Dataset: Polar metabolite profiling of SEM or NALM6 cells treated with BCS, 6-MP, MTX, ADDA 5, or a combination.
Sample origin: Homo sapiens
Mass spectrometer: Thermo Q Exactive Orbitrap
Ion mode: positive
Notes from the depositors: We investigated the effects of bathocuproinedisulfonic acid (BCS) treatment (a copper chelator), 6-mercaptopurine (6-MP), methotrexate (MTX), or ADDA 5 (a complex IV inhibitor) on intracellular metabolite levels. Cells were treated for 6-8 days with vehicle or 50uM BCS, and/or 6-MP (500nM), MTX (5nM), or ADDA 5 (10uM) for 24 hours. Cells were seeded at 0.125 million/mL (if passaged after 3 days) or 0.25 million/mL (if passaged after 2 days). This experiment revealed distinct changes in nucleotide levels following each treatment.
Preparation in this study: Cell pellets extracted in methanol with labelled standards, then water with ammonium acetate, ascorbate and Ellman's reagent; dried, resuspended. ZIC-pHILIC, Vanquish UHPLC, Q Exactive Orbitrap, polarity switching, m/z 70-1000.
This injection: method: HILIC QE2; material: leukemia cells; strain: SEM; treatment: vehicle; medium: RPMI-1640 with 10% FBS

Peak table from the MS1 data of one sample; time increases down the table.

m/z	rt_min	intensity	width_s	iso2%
704.523	1.90	1.1e6	6	-
860.612	1.90	1.1e6	7	-
813.681	1.90	1.1e6	6	-
81.394	1.90	1.0e6	6	-
716.557	1.90	1.0e6	6	-
718.536	1.90	1.0e6	6	-
750.539	1.90	1.0e6	7	-
89.842	1.90	9.9e5	6	-
369.351	1.90	9.7e5	18	-
90.066	1.90	9.7e5	6	-
794.566	1.90	9.6e5	7	-
470.068	1.90	9.2e5	7	-
820.619	1.90	8.8e5	9	-
663.452	1.90	8.5e5	9	-
399.250	1.90	8.5e5	6	-
86.951	1.90	8.2e5	6	-
384.771	1.90	8.1e5	9	-
692.557	1.90	8.1e5	7	-
627.533	1.90	7.8e5	6	-
754.534	1.90	7.5e5	6	-
800.613	1.90	7.5e5	6	-
352.159	1.90	7.3e5	6	-
99.092	1.90	7.0e5	21	-
822.635	1.90	6.7e5	10	-
421.317	1.90	6.3e5	6	-
96.056	1.90	6.2e5	10	-
87.623	1.90	6.1e5	9	-
237.112	1.90	5.8e5	6	-
780.587	1.90	5.8e5	9	-
675.541	1.90	5.7e5	9	-
78.174	1.90	5.2e5	4	-
449.347	1.90	5.2e5	4	-
822.598	1.90	5.1e5	12	-
740.521	1.90	5.1e5	7	-
150.063	1.90	4.9e5	13	-
96.068	1.90	4.8e5	7	-
89.953	1.90	4.6e5	4	-
90.177	1.90	4.6e5	9	-
327.007	1.90	4.4e5	13	-
778.572	1.90	4.4e5	10	-
81.505	1.90	4.3e5	9	-
87.063	1.90	4.1e5	9	-
221.117	1.90	4.1e5	4	-
453.368	1.90	4.0e5	4	-
275.112	1.90	4.0e5	6	-
721.555	1.90	3.8e5	7	-
81.393	1.90	3.4e5	13	-
293.174	1.90	3.0e5	4	-
352.320	1.90	3.0e5	9	-
387.192	1.90	2.8e5	9	-
169.145	1.90	2.5e5	10	-
86.073	1.90	2.5e5	28	-
255.122	1.90	2.5e5	6	-
182.104	1.90	2.4e5	18	-
90.065	1.90	2.3e5	13	-
312.101	1.90	2.2e5	13	-
336.325	1.90	2.1e5	25	-
172.108	1.90	1.9e5	19	-
239.127	1.92	1.3e6	13	-
460.327	1.92	5.1e5	12	-
329.004	1.92	4.0e5	13	-
295.190	1.92	2.9e5	13	-
172.141	1.92	1.5e5	12	-
120.056	1.95	4.9e5	128	-
235.130	1.95	1.9e5	21	-
126.093	1.97	5.3e5	40	-
315.122	2.00	1.1e6	10	-
332.149	2.00	8.1e5	9	-
243.183	2.00	4.4e5	10	-
370.354	2.00	2.6e5	19	-
101.060	2.00	2.4e5	9	-
293.195	2.00	2.1e5	9	-
277.179	2.00	1.8e5	16	-
264.078	2.02	1.6e6	12	33
766.572	2.02	1.2e6	6	-
790.621	2.02	1.1e6	6	-
835.602	2.02	1.1e6	6	-
163.075	2.02	9.9e5	19	-
854.566	2.02	9.2e5	6	-
701.556	2.02	8.9e5	6	-
792.587	2.02	8.8e5	6	-
831.571	2.02	8.6e5	6	-
770.598	2.02	7.4e5	6	-
775.601	2.02	6.2e5	7	-
781.554	2.02	6.1e5	18	-
87.399	2.02	6.1e5	24	-
99.068	2.02	6.0e5	7	-
798.629	2.02	5.8e5	18	-
748.616	2.02	5.6e5	6	-
84.620	2.02	5.3e5	6	-
309.226	2.02	5.0e5	12	-
736.574	2.02	4.9e5	24	-
254.211	2.02	4.7e5	4	-
209.117	2.02	4.3e5	22	-
501.114	2.02	4.0e5	10	-
192.138	2.02	3.1e5	19	-
143.101	2.02	3.0e5	29	-
378.987	2.02	2.9e5	16	-
288.253	2.02	2.6e5	7	-
135.080	2.02	2.1e5	37	-
